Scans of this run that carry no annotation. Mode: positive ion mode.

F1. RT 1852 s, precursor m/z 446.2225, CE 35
m/z, intensité
135.0108, 100
135.9954, 4
267.1481, 3
296.0768, 15
296.7576, 46
299.1033, 11
429.2372, 10
437.3985, 4

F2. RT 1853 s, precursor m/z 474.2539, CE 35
m/z, intensité
135.0289, 100
163.0089, 18
178.1879, 15
181.0056, 43
293.1900, 18
297.1098, 18
311.2231, 88
327.0034, 13
337.1441, 24
345.0831, 27
399.3142, 11
415.0423, 11
457.2523, 49
466.0987, 11

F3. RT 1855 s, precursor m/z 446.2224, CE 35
m/z, intensité
134.9319, 100
266.8530, 14
277.2259, 3
295.2100, 8
356.1078, 5
427.3914, 13
428.2847, 8
428.9618, 6
436.7635, 5

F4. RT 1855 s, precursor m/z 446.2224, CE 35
m/z, intensité
135.0180, 100
135.9679, 4
212.9962, 6
266.2673, 6
266.9041, 13
295.6927, 14
296.7526, 49
297.9669, 3
299.1505, 10
317.0148, 4
428.2653, 11
429.2110, 13
437.2573, 4

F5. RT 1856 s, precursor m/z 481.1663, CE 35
m/z, intensité
233.0586, 16
283.1374, 23
301.0613, 18
319.1963, 27
333.2230, 15
351.1434, 25
363.2450, 11
401.2767, 24
419.3029, 29
444.1902, 47
444.8929, 100
445.9346, 25
462.0477, 35
463.3357, 95

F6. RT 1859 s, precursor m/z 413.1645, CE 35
m/z, intensité
215.1011, 6
233.1216, 15
251.1719, 22
265.0634, 50
273.2304, 6
281.0475, 6
283.2234, 49
297.1028, 8
301.2821, 13
337.2854, 7
369.3280, 8
377.3646, 18
394.0428, 16
395.3372, 100

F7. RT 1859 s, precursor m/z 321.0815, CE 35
m/z, intensité
113.0454, 4
127.0563, 10
140.9983, 7
144.9719, 16
162.8730, 29
176.9832, 5
180.9347, 5
213.1378, 4
219.2441, 4
225.0152, 4
275.1761, 7
285.0908, 13
303.1830, 100
312.2023, 13

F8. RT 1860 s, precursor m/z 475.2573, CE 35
m/z, intensité
135.0928, 68
136.0885, 9
163.0883, 18
180.9847, 75
293.2255, 26
295.1776, 10
296.9234, 13
311.1063, 100
313.2165, 9
327.1999, 8
345.1209, 79
385.2337, 9
457.0711, 34
465.9575, 11

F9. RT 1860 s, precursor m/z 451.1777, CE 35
m/z, intensité
275.1074, 7
317.1672, 6
319.1938, 100
320.1822, 8
321.1263, 13
361.2847, 7
433.1261, 5

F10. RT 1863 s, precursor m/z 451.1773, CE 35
m/z, intensité
157.1292, 3
275.0052, 4
317.1979, 6
319.1425, 100
320.1791, 12
321.1874, 6
361.2306, 6
433.1192, 4

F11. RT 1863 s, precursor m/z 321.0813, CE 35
m/z, intensité
127.0221, 10
145.0377, 24
162.8427, 29
189.1272, 4
203.1502, 6
243.0537, 6
245.2388, 4
267.1737, 3
275.1993, 12
285.1695, 7
289.0713, 10
298.3276, 13
303.1578, 100
312.0722, 15

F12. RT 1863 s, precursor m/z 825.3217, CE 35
m/z, intensité
305.2645, 20
373.3507, 23
492.2829, 16
515.8682, 14
642.2748, 25
653.7126, 35
659.6628, 48
692.8989, 29
700.5333, 12
704.5637, 100
709.9294, 40
778.7612, 28
781.2922, 17
807.1569, 25

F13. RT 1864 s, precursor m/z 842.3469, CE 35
m/z, intensité
299.3158, 24
309.0341, 40
431.0340, 30
513.2255, 32
527.4032, 53
627.3793, 41
666.5536, 100
688.9772, 51
693.7029, 38
730.5471, 24
802.3118, 24
807.3741, 73
825.5280, 73
826.3729, 34

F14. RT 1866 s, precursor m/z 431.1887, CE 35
m/z, intensité
163.0852, 5
236.8295, 5
302.9861, 4
320.8617, 66
322.0084, 4
338.8870, 100
339.8685, 7
385.0938, 13
412.9182, 11

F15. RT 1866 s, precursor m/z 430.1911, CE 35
m/z, intensité
145.0720, 4
162.9036, 9
236.8721, 6
302.8568, 6
320.0533, 8
320.9094, 87
338.2836, 17
339.0442, 100
412.7372, 7

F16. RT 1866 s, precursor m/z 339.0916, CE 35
m/z, intensité
144.9676, 7
162.9813, 16
177.1194, 4
293.2231, 8
302.0372, 5
303.0666, 17
320.3600, 54
321.1986, 100

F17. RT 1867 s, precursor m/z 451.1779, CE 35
m/z, intensité
157.1426, 3
317.1269, 6
319.1817, 100
320.2137, 10
321.1572, 5
361.2161, 5

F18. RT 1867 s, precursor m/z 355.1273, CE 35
m/z, intensité
337.1419, 100

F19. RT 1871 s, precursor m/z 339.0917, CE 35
m/z, intensité
162.9565, 8
176.9570, 3
293.3568, 3
302.2256, 4
303.2103, 5
320.0915, 54
321.1545, 100

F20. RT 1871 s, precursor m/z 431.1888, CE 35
m/z, intensité
144.9840, 3
162.9807, 7
237.0568, 3
302.8594, 6
320.2565, 19
321.0050, 58
322.0449, 5
338.8366, 100
339.9866, 10
385.0724, 17
412.8192, 19

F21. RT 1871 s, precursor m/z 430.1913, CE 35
m/z, intensité
144.9742, 4
162.9469, 13
236.9398, 14
303.0809, 5
320.3935, 27
321.0795, 62
338.3094, 13
338.9920, 100
384.3429, 3
411.4780, 6
412.3909, 10
413.0331, 7

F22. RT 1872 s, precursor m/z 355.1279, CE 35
m/z, intensité
337.1497, 100

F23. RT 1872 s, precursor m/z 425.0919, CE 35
m/z, intensité
187.0956, 13
235.1183, 15
249.0352, 20
285.0561, 15
293.0738, 11
303.1183, 87
339.9913, 13
361.1039, 22
379.0485, 36
381.3890, 12
389.1754, 22
406.3603, 22
407.2239, 100
415.4225, 16

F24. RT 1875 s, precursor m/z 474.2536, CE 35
m/z, intensité
134.9521, 100
178.1325, 14
225.1815, 4
277.1639, 5
294.2800, 4
295.1458, 15
296.8143, 30
342.2549, 22
398.2561, 9
408.9519, 6
429.3210, 18
455.2739, 13
455.9101, 4
465.0313, 6

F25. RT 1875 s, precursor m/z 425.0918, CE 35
m/z, intensité
230.9928, 21
237.0589, 5
248.9644, 12
251.1084, 14
285.1369, 9
292.1657, 7
303.0486, 34
317.1281, 6
320.7505, 6
361.1175, 14
377.1043, 6
389.1543, 32
406.1368, 21
407.1722, 100

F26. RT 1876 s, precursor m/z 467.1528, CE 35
m/z, intensité
286.9665, 25
295.2028, 14
301.2713, 15
305.1763, 18
310.2007, 19
319.2376, 46
335.2013, 42
337.2141, 24
348.9054, 14
400.9326, 23
417.5092, 18
448.6831, 51
449.3239, 100
458.9190, 16

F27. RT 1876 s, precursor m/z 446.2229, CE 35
m/z, intensité
135.0075, 100
245.1899, 3
266.7242, 16
295.0856, 3
296.1736, 23
296.9349, 30
371.3999, 3
381.8755, 6
410.3886, 4
427.2888, 13
428.2065, 13
429.0662, 6
436.4139, 8

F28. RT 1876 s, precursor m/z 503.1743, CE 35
m/z, intensité
230.9245, 27
249.1445, 17
290.9728, 25
302.8044, 15
320.7715, 6
371.1458, 9
389.0872, 35
390.1614, 6
406.4263, 22
407.0979, 53
408.1110, 10
424.8288, 100
425.8081, 28
485.3569, 10

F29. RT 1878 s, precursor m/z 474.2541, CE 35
m/z, intensité
135.1256, 100
179.9709, 6
266.8210, 9
296.6974, 20
311.3654, 9
342.3192, 15
344.0919, 7
356.2261, 11
402.3048, 9
407.8747, 4
430.1798, 10
455.4133, 6
456.3720, 16
460.7729, 5

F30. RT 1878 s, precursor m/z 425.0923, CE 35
m/z, intensité
189.2354, 8
217.1400, 11
231.0658, 13
248.8867, 9
267.2419, 7
269.1136, 7
303.3005, 17
337.2068, 7
361.0164, 15
379.3279, 17
381.1936, 10
389.1928, 19
406.1807, 32
407.0525, 100

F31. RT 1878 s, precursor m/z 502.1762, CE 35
m/z, intensité
230.9121, 28
248.7558, 22
290.9052, 22
302.9913, 14
320.8712, 8
371.1702, 15
389.0471, 32
406.3242, 20
407.0290, 68
408.0906, 17
424.2687, 32
424.9359, 100
425.9328, 22
485.4283, 14

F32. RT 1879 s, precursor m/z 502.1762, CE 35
m/z, intensité
230.9310, 26
248.9434, 17
260.8075, 5
272.9296, 4
291.0713, 14
303.0612, 14
326.1444, 4
370.0641, 4
371.0136, 4
389.0081, 25
406.4523, 13
407.0553, 46
424.8134, 100
493.0255, 5

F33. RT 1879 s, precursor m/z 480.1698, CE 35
m/z, intensité
317.3332, 14
331.2677, 25
332.1640, 13
348.2959, 16
349.2262, 100
350.2399, 36
404.4037, 12
418.4490, 12
426.8259, 17
436.2505, 12
444.3897, 84
445.0338, 66
461.2357, 22
462.1562, 40

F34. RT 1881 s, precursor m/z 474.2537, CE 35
m/z, intensité
135.0662, 100
178.0937, 18
180.8363, 24
209.1142, 16
266.7737, 20
310.1636, 33
318.2168, 16
342.3387, 27
386.0225, 31
394.0951, 17
433.2102, 20
438.7597, 38
456.2628, 63
464.8698, 54

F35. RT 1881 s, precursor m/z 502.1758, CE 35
m/z, intensité
231.0010, 21
249.1244, 9
260.8957, 6
273.0452, 6
285.1614, 6
291.0187, 14
302.9129, 13
320.8600, 7
326.0932, 6
389.1639, 26
406.4949, 16
407.1669, 47
424.8325, 100
483.2378, 6

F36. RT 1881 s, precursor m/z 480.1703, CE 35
m/z, intensité
214.9686, 15
282.1366, 27
331.2450, 33
332.2885, 22
349.1127, 80
350.2014, 39
400.3540, 27
403.3122, 17
444.1936, 89
444.8899, 100
449.9370, 19
461.2149, 50
462.2183, 50
470.8940, 30

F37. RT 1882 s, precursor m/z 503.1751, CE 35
m/z, intensité
230.9581, 27
248.9502, 18
273.0649, 10
291.1307, 16
320.9250, 8
327.0939, 7
371.1594, 7
388.9959, 29
390.0582, 6
406.9947, 66
408.0517, 6
424.8164, 100
425.9126, 14
485.1119, 11

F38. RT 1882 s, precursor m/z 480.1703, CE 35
m/z, intensité
231.1158, 17
283.1229, 28
300.9923, 14
319.2531, 49
349.2463, 24
351.0399, 27
383.3129, 37
401.1344, 48
405.3293, 15
419.2233, 86
444.2246, 33
444.8343, 100
462.0171, 21
463.2801, 86

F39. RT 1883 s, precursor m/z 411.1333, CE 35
m/z, intensité
177.0810, 5
263.0570, 15
280.1725, 5
281.1338, 100
393.1791, 4

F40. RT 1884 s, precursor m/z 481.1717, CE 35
m/z, intensité
231.0947, 21
301.1458, 17
319.2429, 56
333.1452, 21
349.1473, 24
351.2291, 37
383.1884, 36
401.2889, 54
419.2947, 95
437.3064, 21
444.7201, 100
445.7003, 21
462.4917, 54
463.3410, 91

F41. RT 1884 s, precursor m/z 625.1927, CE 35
m/z, intensité
211.0511, 10
300.1938, 9
301.1865, 89
427.0227, 3
448.0314, 4
463.0968, 100
495.1867, 4
513.2126, 4
581.4888, 6
589.3699, 4
607.3205, 12

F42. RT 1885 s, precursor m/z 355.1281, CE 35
m/z, intensité
337.1551, 100

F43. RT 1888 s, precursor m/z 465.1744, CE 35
m/z, intensité
130.9605, 28
151.0555, 28
176.9916, 63
219.0268, 65
258.8863, 72
261.1059, 44
279.0070, 57
294.9253, 87
313.2467, 56
314.8969, 100
330.3443, 31
333.1959, 57
419.2904, 34
447.2316, 60

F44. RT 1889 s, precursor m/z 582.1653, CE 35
m/z, intensité
189.0365, 24
207.1426, 52
231.1266, 38
248.9881, 74
323.1873, 10
331.2974, 12
334.9934, 19
353.0594, 100
370.8764, 14
388.9732, 47
406.4078, 21
407.1138, 23
421.3287, 42
451.4746, 19

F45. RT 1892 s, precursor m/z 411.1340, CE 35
m/z, intensité
177.0291, 6
263.0538, 15
281.1131, 100
393.2604, 3

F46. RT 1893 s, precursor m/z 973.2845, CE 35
m/z, intensité
339.1809, 32
393.1796, 7
468.1675, 5
469.2552, 63
487.3042, 37
631.2101, 18
649.2596, 25
681.1020, 7
792.7346, 7
793.4354, 10
810.2784, 17
811.1922, 100
843.2957, 42
955.2360, 27

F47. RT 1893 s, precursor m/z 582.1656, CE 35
m/z, intensité
189.0568, 20
207.0705, 47
230.9977, 55
249.0860, 90
317.1114, 9
323.0618, 10
335.0773, 18
352.9993, 100
354.1567, 8
389.0568, 46
406.4611, 15
407.1274, 19
421.2657, 10
424.8077, 11

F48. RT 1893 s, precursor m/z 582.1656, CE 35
m/z, intensité
165.1636, 11
189.0290, 25
207.0897, 55
230.9677, 60
249.0931, 100
317.1012, 11
335.1659, 17
347.1016, 7
353.1742, 87
371.0200, 14
388.9178, 59
406.0419, 9
407.0175, 26
442.0903, 9

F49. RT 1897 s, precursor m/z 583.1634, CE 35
m/z, intensité
165.0756, 12
189.0151, 20
207.1433, 50
231.1258, 45
249.0616, 75
317.1206, 14
323.1550, 11
335.1890, 17
353.0638, 100
371.0178, 17
388.9184, 47
406.3634, 13
407.1111, 27
443.2593, 10

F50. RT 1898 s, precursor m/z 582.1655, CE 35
m/z, intensité
189.0236, 27
202.9591, 10
207.1378, 60
231.2128, 50
249.0643, 100
303.0375, 9
305.0296, 8
335.1155, 20
352.3938, 12
353.1600, 98
389.0965, 67
406.2790, 24
407.0566, 34
442.2097, 15

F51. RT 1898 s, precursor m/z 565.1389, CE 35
m/z, intensité
353.6689, 12
396.9987, 8
398.1830, 8
417.0859, 22
431.2405, 25
443.3931, 10
449.3486, 22
467.3977, 28
508.9294, 7
516.9707, 23
519.3080, 10
529.2751, 7
546.1724, 73
547.3359, 100

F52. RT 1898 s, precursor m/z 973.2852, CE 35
m/z, intensité
339.1262, 47
468.4740, 23
469.2501, 100
487.2240, 61
631.3221, 14
649.2807, 31
792.9456, 19
793.5650, 14
810.5206, 33
811.3369, 98
842.7478, 11
843.4214, 32
897.4203, 10
955.5943, 14

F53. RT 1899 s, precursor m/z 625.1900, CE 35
m/z, intensité
211.1360, 8
301.1116, 98
462.3015, 9
463.2913, 100
473.4120, 3
477.2324, 3
493.0995, 4
495.3029, 6
561.3016, 3
581.4294, 4
589.1469, 3
606.3845, 10
607.2927, 13
612.4548, 3

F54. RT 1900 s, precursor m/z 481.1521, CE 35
m/z, intensité
332.1637, 12
333.1667, 100
350.0805, 5
351.1486, 26
462.3482, 4
463.2270, 17

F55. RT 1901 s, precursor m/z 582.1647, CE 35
m/z, intensité
189.0243, 25
207.0874, 39
231.0300, 46
248.9926, 86
335.1675, 28
341.0653, 8
353.0936, 100
371.1180, 12
388.9874, 55
406.0456, 12
407.2009, 23
424.9492, 9
442.1793, 17
563.2535, 9

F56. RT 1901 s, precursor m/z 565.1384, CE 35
m/z, intensité
367.1843, 23
388.2149, 16
397.0108, 18
403.2070, 29
416.2128, 22
430.2372, 23
431.3407, 20
449.1642, 19
466.6764, 21
467.4593, 32
491.4110, 17
518.9604, 18
546.2234, 92
547.2471, 100

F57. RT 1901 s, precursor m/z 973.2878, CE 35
m/z, intensité
339.2197, 46
393.2206, 10
469.3046, 65
487.1223, 31
631.1622, 18
649.1578, 36
681.2986, 26
792.5440, 12
793.4106, 30
810.3298, 19
811.2416, 100
842.5665, 10
843.3368, 44
955.3633, 32

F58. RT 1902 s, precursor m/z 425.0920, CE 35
m/z, intensité
181.0845, 15
217.0484, 26
231.0733, 13
248.9402, 40
263.1267, 13
277.2448, 18
317.2112, 23
335.3252, 15
389.2233, 80
394.4780, 15
406.4759, 22
407.1927, 100
415.6552, 12
416.2982, 16

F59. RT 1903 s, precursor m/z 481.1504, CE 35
m/z, intensité
332.3340, 19
333.1925, 100
350.2425, 6
351.1618, 27
462.3479, 5
463.2225, 17

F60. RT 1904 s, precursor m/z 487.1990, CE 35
m/z, intensité
251.2458, 13
265.1193, 6
282.9742, 18
339.2539, 6
380.4010, 4
381.2674, 63
398.3935, 25
399.1741, 100
469.1949, 8

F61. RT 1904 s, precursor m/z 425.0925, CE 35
m/z, intensité
165.0758, 17
181.0002, 33
182.9790, 23
198.9330, 23
216.9955, 61
251.2256, 20
291.1583, 12
303.2108, 18
317.2202, 21
323.2936, 13
389.1703, 47
406.1933, 35
407.2060, 100
416.7047, 32

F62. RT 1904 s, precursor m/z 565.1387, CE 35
m/z, intensité
335.3666, 16
384.8896, 32
399.2974, 31
404.6785, 23
433.1799, 28
435.2946, 36
449.1127, 27
467.4012, 41
491.5735, 20
499.1929, 18
528.3640, 16
529.3020, 20
546.2060, 99
547.2971, 100

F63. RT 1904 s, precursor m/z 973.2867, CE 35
m/z, intensité
339.0633, 55
393.2214, 19
469.0974, 92
470.2637, 18
487.3087, 38
488.1901, 14
649.2287, 33
681.1559, 23
793.1486, 25
811.1902, 100
812.2953, 39
843.2724, 28
844.3663, 19
955.4092, 26

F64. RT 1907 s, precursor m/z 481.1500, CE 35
m/z, intensité
332.3225, 19
333.2144, 100
350.3846, 7
351.2539, 27
462.4397, 8
463.2295, 19

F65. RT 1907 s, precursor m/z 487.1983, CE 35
m/z, intensité
251.2209, 11
283.1227, 3
339.1519, 4
380.4476, 8
381.2859, 57
398.3996, 19
399.1613, 100
469.3237, 3

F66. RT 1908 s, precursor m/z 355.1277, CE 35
m/z, intensité
337.1754, 100

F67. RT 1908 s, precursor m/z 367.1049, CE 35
m/z, intensité
130.9587, 8
158.8391, 23
176.9688, 19
204.9770, 100
219.1592, 5
245.1197, 66
271.8022, 7
277.0869, 5
279.7286, 6
305.9731, 6
321.2386, 5
331.2314, 14
348.3041, 12
349.3260, 50

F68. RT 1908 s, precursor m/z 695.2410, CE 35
m/z, intensité
443.1656, 31
448.3007, 49
476.1868, 33
478.4545, 80
520.6987, 72
533.2885, 100
546.0372, 31
547.3437, 37
561.6611, 47
563.2297, 39
585.0337, 38
641.4811, 60
668.9969, 60
677.0948, 80

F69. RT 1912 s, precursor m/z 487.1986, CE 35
m/z, intensité
251.1803, 12
339.2069, 4
381.3658, 52
398.2437, 13
399.1609, 100

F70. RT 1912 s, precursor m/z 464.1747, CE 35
m/z, intensité
177.0589, 29
219.0519, 39
241.1858, 20
249.1035, 33
261.1349, 22
279.0911, 45
295.1042, 56
312.2635, 55
315.0032, 100
329.1793, 59
330.2047, 20
332.2124, 43
445.4381, 19
446.2711, 21

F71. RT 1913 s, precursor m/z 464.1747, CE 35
m/z, intensité
151.0254, 37
177.0181, 33
218.9589, 100
259.1118, 59
261.0773, 45
278.9852, 45
295.0813, 87
313.1995, 66
314.3619, 40
315.0125, 80
333.2540, 49
388.9402, 34
419.0398, 43
447.4085, 57

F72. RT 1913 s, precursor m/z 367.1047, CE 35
m/z, intensité
130.9754, 4
158.9840, 14
162.7942, 4
177.0335, 30
204.9831, 100
245.1778, 50
272.0572, 3
313.0639, 4
331.1115, 16
348.3185, 9
349.2571, 68

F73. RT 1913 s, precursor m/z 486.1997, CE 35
m/z, intensité
250.0876, 14
251.1583, 9
338.1890, 9
355.3692, 4
380.2338, 63
381.3114, 45
398.2031, 100
399.2506, 61
467.3263, 18
468.3981, 16

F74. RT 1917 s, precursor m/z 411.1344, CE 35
m/z, intensité
177.0913, 4
263.1134, 13
280.1874, 4
281.1321, 100

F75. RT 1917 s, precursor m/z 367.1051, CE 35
m/z, intensité
112.9778, 3
131.0397, 5
158.8207, 27
176.9602, 29
204.9908, 100
227.0009, 4
245.1098, 55
307.0308, 3
313.3180, 6
321.0284, 5
331.2783, 21
348.6778, 16
349.3115, 86

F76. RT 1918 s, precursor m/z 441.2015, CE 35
m/z, intensité
251.1018, 100
252.1938, 10

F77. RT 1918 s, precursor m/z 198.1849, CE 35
m/z, intensité
69.0271, 45
81.0218, 48
82.9946, 100
92.9713, 44
94.9883, 42
97.0117, 76
100.0561, 39
107.0568, 48
111.1255, 30
114.0890, 35
121.0413, 55
124.9551, 33
128.0825, 36
157.0498, 29

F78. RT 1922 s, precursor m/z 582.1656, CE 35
m/z, intensité
189.0392, 22
207.0439, 46
231.0942, 46
249.1273, 98
317.1627, 12
335.1389, 20
353.0375, 100
354.0757, 12
370.9579, 12
389.0363, 65
406.3685, 16
407.1229, 40
443.2390, 14
565.1693, 27

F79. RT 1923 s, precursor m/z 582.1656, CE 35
m/z, intensité
189.0768, 20
207.0883, 32
230.9987, 47
249.0930, 63
317.0157, 10
323.2053, 15
335.0707, 10
353.0859, 100
388.9595, 65
405.3350, 16
407.0769, 14
425.0107, 13
449.3345, 13
563.2585, 17

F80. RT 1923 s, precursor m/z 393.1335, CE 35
m/z, intensité
141.0163, 7
149.0066, 6
166.9910, 17
184.9666, 7
213.0674, 100
231.0548, 76
237.1694, 4
255.0215, 6
327.3159, 3
357.2268, 9
375.1979, 20

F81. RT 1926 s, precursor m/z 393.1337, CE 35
m/z, intensité
140.9971, 8
148.9625, 8
167.0748, 16
185.0229, 4
213.0571, 100
231.0869, 82
237.0546, 5
303.0789, 4
339.0380, 3
357.2810, 11
375.1896, 23

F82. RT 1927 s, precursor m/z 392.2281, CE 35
m/z, intensité
139.0629, 19
148.9597, 99
150.0616, 32
166.9823, 100
168.0091, 11
212.2138, 24
230.1111, 30
279.0035, 19
279.9743, 13
347.2447, 12
348.4241, 22
356.3289, 19
373.7604, 12
374.4287, 27

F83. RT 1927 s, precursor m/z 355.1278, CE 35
m/z, intensité
183.0994, 3
193.1013, 4
337.1771, 100

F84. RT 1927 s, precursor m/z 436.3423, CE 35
m/z, intensité
273.2037, 10
274.2401, 16
290.2029, 6
306.2450, 3
314.1837, 4
330.1855, 3
390.4681, 20
391.1251, 100
392.1488, 6
397.9201, 5
418.3741, 9
419.3660, 4
427.0693, 8

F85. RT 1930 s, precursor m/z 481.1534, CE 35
m/z, intensité
332.3486, 20
333.2192, 100
350.4104, 5
351.1688, 26
462.4144, 4
463.2484, 19

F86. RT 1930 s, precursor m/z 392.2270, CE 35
m/z, intensité
120.9540, 28
139.1346, 13
149.0087, 100
150.0673, 35
166.9758, 90
168.0522, 17
211.9994, 9
270.0328, 10
279.1891, 22
345.8233, 9
347.1286, 20
348.2413, 15
363.2048, 11
383.1574, 11

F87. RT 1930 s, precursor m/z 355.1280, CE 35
m/z, intensité
175.0782, 4
192.9854, 9
337.1703, 100

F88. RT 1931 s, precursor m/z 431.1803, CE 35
m/z, intensité
131.0818, 17
205.0491, 7
215.0807, 9
239.0913, 7
251.2233, 31
269.1108, 90
307.2183, 18
315.1872, 54
366.0470, 8
385.0921, 42
387.3051, 6
394.4319, 9
399.2575, 7
413.1864, 100

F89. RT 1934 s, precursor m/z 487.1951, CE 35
m/z, intensité
251.1049, 10
339.2046, 3
355.2146, 100
381.1939, 55
399.0560, 99

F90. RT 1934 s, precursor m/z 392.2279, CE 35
m/z, intensité
121.0188, 12
139.1455, 23
149.0272, 75
149.9420, 43
167.0639, 100
185.0475, 10
261.0221, 13
262.1141, 12
279.0781, 24
280.0192, 17
329.9052, 17
356.7404, 12
374.2689, 26
383.4385, 11

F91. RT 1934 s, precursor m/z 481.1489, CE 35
m/z, intensité
333.1790, 100
350.2142, 4
351.1690, 30
462.3515, 5
463.2967, 25

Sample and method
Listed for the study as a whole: Petroselinum crispum, blank sample
Mass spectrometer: LTQ-FT (Thermo Fisher Scientific)
Sample: cultivar: Paramount; treatment: cultivation shelf grown, 15N labeled; organism: Petroselinum crispum; tissue: root
Study: LC-MS analysis of parsley
Accession: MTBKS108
